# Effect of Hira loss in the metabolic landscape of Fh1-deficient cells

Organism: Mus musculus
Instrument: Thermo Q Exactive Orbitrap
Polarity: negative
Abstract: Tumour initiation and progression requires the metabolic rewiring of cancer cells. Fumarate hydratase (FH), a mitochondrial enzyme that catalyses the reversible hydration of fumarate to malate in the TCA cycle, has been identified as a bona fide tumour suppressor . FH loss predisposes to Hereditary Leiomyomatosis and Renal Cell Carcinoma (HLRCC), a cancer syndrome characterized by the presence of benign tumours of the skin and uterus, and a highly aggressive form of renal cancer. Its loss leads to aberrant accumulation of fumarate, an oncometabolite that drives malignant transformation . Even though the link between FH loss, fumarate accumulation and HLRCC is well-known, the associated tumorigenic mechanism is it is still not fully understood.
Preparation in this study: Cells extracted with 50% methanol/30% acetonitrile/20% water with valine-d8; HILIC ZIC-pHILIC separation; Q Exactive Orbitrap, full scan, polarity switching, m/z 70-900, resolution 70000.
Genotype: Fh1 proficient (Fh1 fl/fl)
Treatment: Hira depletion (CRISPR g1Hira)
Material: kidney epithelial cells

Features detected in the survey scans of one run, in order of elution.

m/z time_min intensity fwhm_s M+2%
216.100 6.04 1.1e5 47 -
227.093 6.06 2.3e5 144 -
129.092 6.08 9.9e5 115 -
187.061 6.10 4.1e5 144 -
232.986 6.10 3.9e5 16 -
256.087 6.10 1.2e5 157 -
167.054 6.10 1.0e5 26 -
230.988 6.11 4.2e5 15 -
212.024 6.11 4.0e5 16 -
201.077 6.11 3.2e5 152 -
142.051 6.11 2.3e5 30 -
262.145 6.11 1.0e5 112 -
166.062 6.11 1.0e5 76 -
325.145 6.13 1.9e5 23 -
295.085 6.17 1.2e5 17 -
93.035 6.19 1.1e6 22 -
114.052 6.19 1.0e5 14 -
219.187 6.19 8.9e4 20 -
268.740 6.21 5.7e5 37 -
300.009 6.21 1.3e5 36 -
140.920 6.23 9.6e5 9 -
266.741 6.23 6.2e5 36 -
461.131 6.23 4.2e5 34 -
270.739 6.23 2.1e5 38 -
167.852 6.25 4.3e5 23 -
302.008 6.25 1.1e5 34 -
292.005 6.27 2.4e5 41 -
142.917 6.29 1.1e6 16 -
129.092 6.29 9.2e5 15 -
169.850 6.29 6.3e5 24 -
171.848 6.29 2.0e5 22 -
219.186 6.29 8.7e4 9 -
222.765 6.31 4.3e5 25 -
463.128 6.31 3.9e5 33 -
264.743 6.33 2.6e5 37 -
290.007 6.33 2.5e5 36 -
300.685 6.33 8.8e4 20 -
304.681 6.35 4.1e5 20 -
302.683 6.35 3.1e5 19 -
308.677 6.35 1.3e5 18 -
333.860 6.35 1.0e5 30 -
219.165 6.35 8.8e4 25 -
312.852 6.35 8.7e4 23 -
256.880 6.37 1.9e5 30 -
306.679 6.39 3.0e5 20 -
305.680 6.39 2.1e5 18 -
220.767 6.39 1.8e5 26 -
330.862 6.41 6.1e5 29 -
303.682 6.41 3.8e5 16 -
224.763 6.41 3.1e5 26 -
299.686 6.41 1.0e5 15 -
332.860 6.43 6.9e5 29 -
301.684 6.43 3.5e5 16 -
255.882 6.43 3.2e5 29 -
253.884 6.43 2.8e5 32 -
168.059 6.43 9.2e4 148 -
142.917 6.44 1.1e6 8 -
125.900 6.44 1.4e5 11 -
166.047 6.44 8.9e4 121 -
123.902 6.46 3.7e5 12 -
260.731 6.48 1.9e5 11 -
257.734 6.48 1.8e5 8 -
259.732 6.48 1.6e5 8 -
258.733 6.48 1.6e5 11 -
262.729 6.48 1.3e5 11 -
373.103 6.48 9.4e4 23 -
129.092 6.52 8.8e5 54 -
178.816 6.52 3.9e5 13 -
176.818 6.52 2.4e5 13 -
180.813 6.52 2.0e5 12 -
214.784 6.52 1.6e5 12 -
211.787 6.52 1.4e5 9 -
167.054 6.52 1.0e5 16 -
93.035 6.54 1.1e6 46 -
216.781 6.54 1.6e5 12 -
224.013 6.54 1.1e5 9 -
213.784 6.56 2.8e5 9 -
215.782 6.56 1.7e5 9 -
218.779 6.58 8.9e4 10 -
220.793 6.60 1.4e5 19 -
197.808 6.60 1.3e5 15 -
195.811 6.60 9.8e4 17 -
212.786 6.60 8.7e4 12 -
127.026 6.62 1.2e5 22 -
169.834 6.64 9.3e5 21 -
167.837 6.64 8.0e5 22 -
154.037 6.64 7.9e5 32 -
171.832 6.64 5.0e5 23 -
222.792 6.64 2.4e5 13 -
172.830 6.64 1.7e5 44 -
173.829 6.64 1.5e5 16 -
362.957 6.64 1.2e5 8 -
194.119 6.66 1.3e5 25 -
364.955 6.66 1.1e5 13 -
130.096 6.66 9.6e4 123 -
71.014 6.68 1.9e5 5 -
224.791 6.68 1.5e5 15 -
101.024 6.70 4.0e5 156 -
317.125 6.70 9.5e4 12 -
135.895 6.72 1.7e5 15 -
242.053 6.72 1.4e5 22 -
138.860 6.72 1.1e5 15 -
404.189 6.72 9.4e4 16 -
113.025 6.74 5.5e5 9 -
71.014 6.74 3.1e5 3 -
322.083 6.74 1.6e5 20 -
308.058 6.74 1.1e5 25 -
319.071 6.74 9.8e4 8 -
515.105 6.76 1.4e5 45 -
258.057 6.76 1.2e5 14 -
80.917 6.77 1.1e6 6 -
323.080 6.77 5.2e5 23 -
136.863 6.77 4.2e5 49 -
293.069 6.77 4.2e5 21 -
256.060 6.77 3.3e5 18 -
154.869 6.77 1.8e5 49 -
216.088 6.77 1.6e5 15 -
261.056 6.77 1.5e5 33 -
668.235 6.77 1.0e5 21 -
134.865 6.79 9.2e5 56 -
113.025 6.81 6.5e5 5 -
101.024 6.81 5.0e5 7 -
311.114 6.81 3.5e5 39 -
214.949 6.81 1.5e5 9 -
176.844 6.83 2.8e5 33 -
555.156 6.83 2.7e5 14 -
284.030 6.83 2.2e5 15 -
445.084 6.83 1.7e5 15 -
397.117 6.83 1.5e5 15 -
325.185 6.83 1.4e5 8 -
292.073 6.83 1.1e5 9 -
393.103 6.83 1.0e5 12 -
215.025 6.85 7.4e5 25 -
217.022 6.85 2.1e5 25 -
149.046 6.85 2.1e5 28 -
507.057 6.85 1.9e5 16 -
215.115 6.85 1.8e5 12 -
91.778 6.85 1.7e5 16 -
178.841 6.85 1.5e5 14 -
190.016 6.85 1.0e5 9 -
438.170 6.85 9.5e4 8 -
215.023 6.87 8.7e5 23 -
245.044 6.87 8.5e5 31 -
113.025 6.87 7.3e5 13 -
136.892 6.87 5.6e5 35 -
71.014 6.87 3.5e5 12 -
152.872 6.87 2.9e5 36 -
215.016 6.87 1.7e5 15 -
422.160 6.87 1.7e5 35 -
217.019 6.89 3.1e5 23 -
307.085 6.89 1.2e5 20 -
327.109 6.89 1.2e5 21 -
331.150 6.89 1.2e5 31 -
554.159 6.89 1.1e5 13 -
217.016 6.89 1.1e5 10 -
549.058 6.91 3.3e5 20 -
170.834 6.91 3.3e5 39 -
457.146 6.91 2.4e5 45 -
247.041 6.91 2.4e5 25 -
403.083 6.91 1.4e5 16 -
459.143 6.91 1.2e5 22 -
440.166 6.91 1.0e5 16 -
195.051 6.91 1.0e5 9 -
110.976 6.91 8.8e4 7 -
205.053 6.93 5.7e5 22 -
360.131 6.93 4.5e5 15 -
162.041 6.93 3.9e5 28 -
548.062 6.93 1.9e5 10 -
113.061 6.93 1.8e5 166 -
180.840 6.93 1.5e5 31 -
259.083 6.93 1.5e5 8 -
231.088 6.93 1.2e5 23 -
437.989 6.93 9.9e4 6 -
471.080 6.95 6.9e5 18 -
212.024 6.95 4.1e5 31 -
438.985 6.95 4.0e5 23 -
178.844 6.95 2.8e5 29 -
168.837 6.95 2.5e5 43 -
296.115 6.95 2.0e5 33 -
215.050 6.95 1.8e5 23 -
125.025 6.95 1.4e5 24 -
172.993 6.95 1.3e5 10 -
215.013 6.95 1.1e5 25 -
187.042 6.95 1.1e5 14 -
556.161 6.95 9.8e4 12 -
506.060 6.95 9.3e4 8 -
293.011 6.97 3.5e5 27 -
470.084 6.97 3.3e5 20 -
310.130 6.97 3.2e5 39 -
404.094 6.97 1.2e5 13 -
295.008 6.97 1.2e5 29 -
275.000 6.97 1.0e5 21 -
174.829 6.97 1.0e5 9 -
91.022 6.99 1.2e6 32 -
217.040 6.99 3.7e5 13 -
204.056 6.99 2.1e5 8 -
360.012 7.01 8.8e5 24 -
318.011 7.01 8.3e5 21 -
354.033 7.01 4.2e5 17 -
205.083 7.01 2.2e5 35 -
396.985 7.01 1.1e5 13 -
202.084 7.01 9.7e4 17 -
270.099 7.01 8.8e4 8 -
196.075 7.02 3.5e5 18 -
241.030 7.02 2.6e5 20 -
243.027 7.02 1.5e5 10 -
279.099 7.02 1.3e5 14 -
194.906 7.02 1.1e5 3 -
279.040 7.02 1.1e5 21 -
427.132 7.02 9.6e4 16 -
368.117 7.04 3.4e5 8 -
287.053 7.04 2.9e5 25 -
419.012 7.04 2.1e5 23 -
141.003 7.04 1.6e5 14 -
244.120 7.04 1.5e5 21 -
148.044 7.06 1.9e5 48 -
163.040 7.06 1.7e5 34 -
130.957 7.06 1.5e5 21 -
321.004 7.08 1.1e6 21 -
391.155 7.08 6.8e5 17 -
306.077 7.08 3.8e5 30 -
383.123 7.08 3.7e5 18 -
268.902 7.08 2.4e5 24 -
284.031 7.08 2.1e5 7 -
245.115 7.08 2.0e5 17 -
242.104 7.08 1.6e5 23 -
252.066 7.08 1.4e5 8 -
173.958 7.08 1.2e5 24 -
270.899 7.08 1.0e5 6 -
351.146 7.08 9.2e4 15 -
288.910 7.10 9.9e5 23 -
238.026 7.10 7.6e5 20 36
449.114 7.10 5.5e5 27 50
320.008 7.10 5.1e5 22 -
212.929 7.10 3.3e5 16 -
329.153 7.10 3.3e5 38 -
229.072 7.10 3.1e5 50 -
146.083 7.10 2.7e5 17 -
250.051 7.10 2.5e5 51 -
168.078 7.10 2.3e5 17 -
188.093 7.10 2.2e5 21 -
273.102 7.10 2.1e5 14 -
239.004 7.10 2.1e5 38 -
328.169 7.10 1.8e5 22 -
233.925 7.10 1.5e5 35 -
361.142 7.10 1.5e5 13 -
294.180 7.10 1.5e5 7 -
181.029 7.10 1.3e5 16 -
303.086 7.10 1.3e5 17 -
387.005 7.10 1.1e5 7 -
290.089 7.10 1.1e5 24 -
464.982 7.10 1.1e5 10 -
517.102 7.10 1.1e5 15 -
325.156 7.10 1.0e5 10 -
177.034 7.10 1.0e5 23 -
369.121 7.10 9.0e4 6 -
209.935 7.12 1.2e6 21 37
129.033 7.12 1.1e6 6 -
218.041 7.12 7.8e5 17 -
226.109 7.12 3.5e5 23 -
232.094 7.12 1.8e5 16 -
175.073 7.12 1.6e5 21 -
201.089 7.12 1.5e5 27 -
198.072 7.12 1.5e5 7 -
242.115 7.12 1.1e5 17 -
254.000 7.12 1.0e5 9 -
92.928 7.14 9.9e5 13 -
94.925 7.14 8.0e5 16 -
347.138 7.14 1.3e5 22 -
184.109 7.14 1.3e5 36 -
289.909 7.14 1.3e5 21 -
507.073 7.14 9.2e4 16 -
336.899 7.16 4.6e5 23 -
145.062 7.16 3.2e5 20 -
390.887 7.16 1.5e5 17 -
174.947 7.18 5.4e5 23 -
154.948 7.18 2.1e5 31 -
236.928 7.18 2.0e5 23 -
172.958 7.20 1.1e6 30 -
118.051 7.20 5.2e5 26 -
311.913 7.20 4.9e5 23 -
287.912 7.20 4.3e5 23 -
205.075 7.20 4.0e5 21 -
304.017 7.20 3.1e5 25 -
173.093 7.20 2.7e5 23 -
207.072 7.20 1.4e5 15 -
288.121 7.20 1.3e5 34 -
234.922 7.20 1.1e5 28 -
127.052 7.20 9.1e4 19 -
290.906 7.20 9.0e4 22 -
329.923 7.22 4.3e5 23 -
234.931 7.22 4.3e5 26 -
249.058 7.22 4.0e5 54 -
276.932 7.22 4.0e5 23 -
254.939 7.22 3.9e5 24 -
197.958 7.22 3.3e5 29 -
253.942 7.22 2.2e5 22 -
361.975 7.22 1.0e5 16 -
356.916 7.22 9.9e4 20 -
200.952 7.22 9.9e4 19 -
259.921 7.22 9.6e4 23 -
132.067 7.22 8.7e4 19 -
232.925 7.24 1.0e6 31 -
252.942 7.24 8.8e5 28 -
132.946 7.24 5.0e5 26 -
291.067 7.24 2.5e5 17 -
364.890 7.24 1.8e5 24 -
78.959 7.24 1.6e5 28 -
85.004 7.24 1.3e5 34 -
315.905 7.24 1.3e5 23 -
233.935 7.24 1.3e5 22 -
335.903 7.24 1.2e5 20 -
440.873 7.24 9.0e4 17 -
246.071 7.24 9.0e4 14 -
289.070 7.26 6.5e5 20 -
251.946 7.26 2.4e5 28 -
140.011 7.26 1.2e5 28 -
380.906 7.26 1.1e5 20 -
105.019 7.28 1.1e6 8 -
94.925 7.28 8.7e5 8 -
178.055 7.28 1.7e5 35 -
197.069 7.28 1.4e5 32 -
108.902 7.28 1.0e5 28 -
92.928 7.29 1.3e6 12 -
193.014 7.29 8.6e5 13 -
114.031 7.29 6.4e5 13 -
306.014 7.29 2.2e5 34 -
158.034 7.29 1.6e5 13 -
195.011 7.31 2.6e5 13 -
406.903 7.31 1.1e5 28 -
258.922 7.35 5.2e5 30 -
199.954 7.35 1.5e5 29 -
275.936 7.35 1.1e5 12 -
83.025 7.37 1.0e5 20 -
164.039 7.37 9.3e4 20 -
257.925 7.39 1.5e5 26 -
142.051 7.49 7.3e5 17 -
130.889 7.49 1.6e5 28 -
362.027 7.49 1.1e5 6 -
284.050 7.51 7.4e5 23 -
363.024 7.51 2.5e5 21 -
133.047 7.51 1.0e5 8 -
129.027 7.53 1.8e5 8 -
116.035 7.57 1.3e6 19 -
83.025 7.57 1.3e5 8 -
106.041 7.57 1.2e5 19 -
206.072 7.58 1.8e5 22 -
102.020 7.60 9.1e5 15 -
371.137 7.60 2.1e5 14 -
267.035 7.60 1.2e5 12 -
129.020 7.62 5.2e5 17 -
286.046 7.64 1.6e5 20 -
239.130 7.64 9.4e4 49 -
207.068 7.66 7.2e5 22 -
129.028 7.66 2.0e5 14 -
133.047 7.66 1.6e5 9 -
128.892 7.66 1.3e5 37 -
243.045 7.66 1.2e5 14 -
90.028 7.68 1.0e5 8 -
88.004 7.70 1.1e6 16 -
140.036 7.70 5.0e5 45 -
206.083 7.72 4.0e5 37 -
221.050 7.72 1.6e5 22 -
153.031 7.72 1.5e5 28 -
142.051 7.74 1.1e6 34 -
144.067 7.74 8.5e5 31 -
129.028 7.74 2.7e5 17 -
114.020 7.74 1.8e5 81 -
117.032 7.74 1.7e5 36 -
197.023 7.76 4.6e5 44 -
128.030 7.76 1.1e5 17 -
108.902 7.76 9.6e4 8 -
288.878 7.78 1.0e5 20 -
156.031 7.80 1.6e5 42 -
130.040 7.80 1.2e5 15 -
330.482 7.80 1.1e5 17 -
303.980 7.82 4.4e5 7 -
159.030 7.82 3.3e5 38 -
143.048 7.82 3.3e5 38 -
112.999 7.82 2.8e5 26 -
246.983 7.82 2.7e5 10 -
299.986 7.82 2.5e5 7 -
98.974 7.82 2.1e5 53 -
354.986 7.82 2.0e5 6 -
125.947 7.82 1.6e5 9 -
356.984 7.82 1.6e5 15 -
328.485 7.82 1.6e5 7 -
195.078 7.82 1.4e5 43 -
407.990 7.82 1.3e5 19 -
355.985 7.82 1.1e5 13 -
464.987 7.82 9.9e4 21 -
462.991 7.82 9.6e4 10 -
142.973 7.84 1.1e6 8 -
140.976 7.84 9.5e5 8 -
72.943 7.84 7.8e5 17 -
193.979 7.84 7.8e5 8 -
87.973 7.84 5.3e5 17 -
197.973 7.84 5.3e5 7 -
301.983 7.84 4.5e5 7 -
248.980 7.84 4.0e5 7 -
